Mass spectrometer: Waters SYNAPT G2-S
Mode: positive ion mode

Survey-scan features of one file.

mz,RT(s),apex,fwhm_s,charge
191.102,615,2.7e2,31,-
114.085,615,2.7e2,13,-
91.047,615,2.5e2,37,-
383.219,615,2.3e2,15,-
270.103,615,2.1e2,17,-
293.111,615,1.9e2,9,-
258.886,615,1.9e2,13,-
315.180,615,3.0e2,11,-
281.173,615,2.2e2,8,-
170.092,618,3.7e2,78,-
243.081,618,3.4e2,12,-
153.108,618,3.2e2,13,-
230.242,618,3.2e2,18,-
111.962,618,2.4e2,8,-
104.064,618,2.0e2,13,-
191.177,618,1.9e2,14,-
261.129,618,1.9e2,9,-
199.145,618,1.8e2,17,-
233.150,618,1.8e2,16,-
375.111,618,1.6e2,7,-
149.129,618,1.5e2,6,-
423.245,619,2.9e2,6,-
97.985,619,2.2e2,13,-
236.167,621,3.5e2,19,-
284.293,621,3.1e2,6,-
88.995,621,2.5e2,9,-
181.104,621,2.4e2,23,-
327.202,621,2.4e2,18,-
311.200,621,2.2e2,17,-
172.972,621,1.9e2,13,-
91.498,621,1.8e2,12,-
209.057,622,4.7e2,8,-
352.258,622,2.3e2,24,-
137.090,622,1.4e2,8,-
313.177,623,1.9e2,7,-
216.126,623,1.6e2,14,-
309.205,624,3.4e2,13,-
261.146,624,1.5e2,19,-
192.143,624,1.4e2,12,-
219.170,624,1.3e2,10,-
281.104,626,4.0e2,13,-
161.092,626,3.8e2,22,-
331.006,626,3.8e2,7,-
366.965,626,3.6e2,9,-
254.994,626,3.4e2,8,-
764.378,626,2.8e2,6,-
305.156,626,2.6e2,15,-
214.914,626,2.6e2,41,-
341.199,626,2.2e2,17,-
174.123,626,1.6e2,11,-
293.208,626,1.4e2,8,-
123.111,626,1.3e2,11,-
635.197,628,2.8e2,8,-
616.484,628,2.4e2,9,-
138.966,628,2.4e2,50,-
251.162,628,2.3e2,44,-
114.964,628,2.0e2,10,-
319.226,628,1.9e2,12,-
271.263,628,1.8e2,9,-
367.213,629,2.7e2,9,-
257.136,629,2.5e2,10,-
147.112,629,2.3e2,11,-
237.180,629,1.6e2,14,-
343.191,629,1.6e2,8,-
182.186,631,4.4e2,38,-
335.190,631,3.7e2,14,-
230.246,631,3.2e2,11,-
267.193,631,2.4e2,21,-
245.879,631,2.0e2,24,-
295.194,631,1.9e2,21,-
755.235,632,3.2e2,9,-
361.182,632,3.1e2,7,-
350.990,632,2.9e2,10,-
199.177,632,2.7e2,25,-
315.180,632,2.3e2,22,-
299.112,632,1.6e2,11,-
553.199,633,4.2e2,7,-
265.177,633,3.4e2,11,-
351.161,633,3.0e2,14,-
323.150,633,2.3e2,15,-
282.280,633,2.2e2,10,-
159.112,633,2.1e2,39,-
363.198,633,1.8e2,13,-
197.912,633,1.7e2,12,-
223.167,633,1.3e2,5,-
101.994,634,4.4e2,5,-
437.273,634,2.7e2,8,-
167.102,634,2.2e2,10,-
739.262,634,2.2e2,6,-
305.176,634,1.9e2,16,-
281.175,634,1.8e2,7,-
265.182,634,1.7e2,24,-
843.434,634,1.5e2,10,-
349.110,635,3.7e2,4,-
785.300,635,3.5e2,12,-
293.175,635,3.3e2,12,-
295.204,635,3.3e2,8,-
246.860,635,3.1e2,13,-
327.251,635,3.0e2,6,-
91.048,635,2.7e2,9,-
146.975,635,2.1e2,14,-
301.179,635,2.0e2,9,-
423.207,635,1.9e2,9,-
96.965,635,1.8e2,8,-
191.102,635,1.7e2,25,-
181.153,635,1.6e2,11,-
413.276,636,4.7e2,7,-
379.227,636,4.4e2,4,-
181.117,636,4.3e2,5,-
105.027,636,4.2e2,12,-
78.992,636,3.2e2,31,-
307.189,636,2.9e2,14,-
156.885,636,2.6e2,27,-
124.950,636,2.2e2,19,-
225.909,636,2.2e2,17,-
249.146,636,1.9e2,11,-
153.086,636,1.8e2,22,-
183.959,636,1.5e2,20,-
277.178,637,4.1e2,16,-
163.142,637,2.5e2,31,-
411.151,637,2.2e2,10,-
399.169,637,1.8e2,14,-
357.243,637,1.6e2,17,-
194.114,638,4.8e2,37,-
250.177,638,3.9e2,18,-
307.249,638,3.4e2,5,-
125.090,638,2.3e2,18,-
167.982,638,2.2e2,54,-
165.123,638,2.0e2,18,-
197.993,638,1.8e2,14,-
197.887,638,1.2e2,4,-
255.232,639,3.7e2,12,-
375.332,639,3.5e2,8,-
199.145,639,2.2e2,17,-
453.173,639,2.2e2,9,-
181.103,641,3.2e2,9,-
303.120,641,2.8e2,8,-
138.967,641,2.5e2,7,-
133.969,641,1.5e2,14,-
413.144,643,4.5e2,31,-
95.079,643,3.3e2,67,-
114.959,643,2.7e2,10,-
323.187,643,2.5e2,12,-
172.129,643,2.5e2,9,-
398.177,643,2.2e2,8,-
192.142,643,2.0e2,14,-
441.304,643,1.7e2,14,-
95.966,643,1.3e2,8,-
289.220,645,4.4e2,12,-
221.153,645,4.2e2,11,-
429.248,645,2.7e2,33,-
139.107,645,1.8e2,16,-
89.499,645,1.6e2,9,-
477.184,645,1.3e2,8,-
105.947,646,3.5e2,29,-
257.099,646,2.7e2,14,-
295.190,646,2.5e2,7,-
293.170,646,2.4e2,13,-
156.884,646,2.2e2,5,-
253.179,646,2.2e2,18,-
163.070,646,1.8e2,11,-
451.170,646,1.7e2,11,-
100.504,647,3.8e2,42,-
257.136,647,3.3e2,9,-
194.111,647,1.5e2,13,-
305.210,648,3.3e2,18,-
207.171,648,3.1e2,23,-
355.215,648,2.7e2,5,-
285.130,648,2.6e2,10,-
177.161,648,2.4e2,13,-
329.209,648,2.1e2,8,-
373.190,649,3.3e2,3,-
358.178,649,2.9e2,29,-
243.137,649,2.4e2,26,-
93.063,649,2.3e2,41,-
193.099,649,1.7e2,8,-
115.049,649,1.5e2,8,-
163.986,649,1.1e2,10,-
256.082,650,3.8e2,5,-
259.167,650,3.2e2,14,-
291.199,650,3.1e2,9,-
173.150,650,2.0e2,6,-
299.161,650,1.5e2,6,-
839.327,651,3.2e2,6,-
140.987,651,2.9e2,18,-
133.080,651,2.7e2,11,-
147.112,651,2.7e2,23,-
247.166,651,2.7e2,48,-
223.168,651,2.4e2,9,-
158.149,651,2.0e2,13,-
227.126,651,1.4e2,13,-
124.080,653,4.5e2,20,-
143.953,653,3.8e2,11,-
149.127,653,3.5e2,28,-
127.973,653,3.1e2,65,-
373.194,653,2.8e2,12,-
250.859,653,2.5e2,21,-
145.949,653,2.1e2,19,-
505.196,653,2.0e2,9,-
516.258,654,4.2e2,9,-
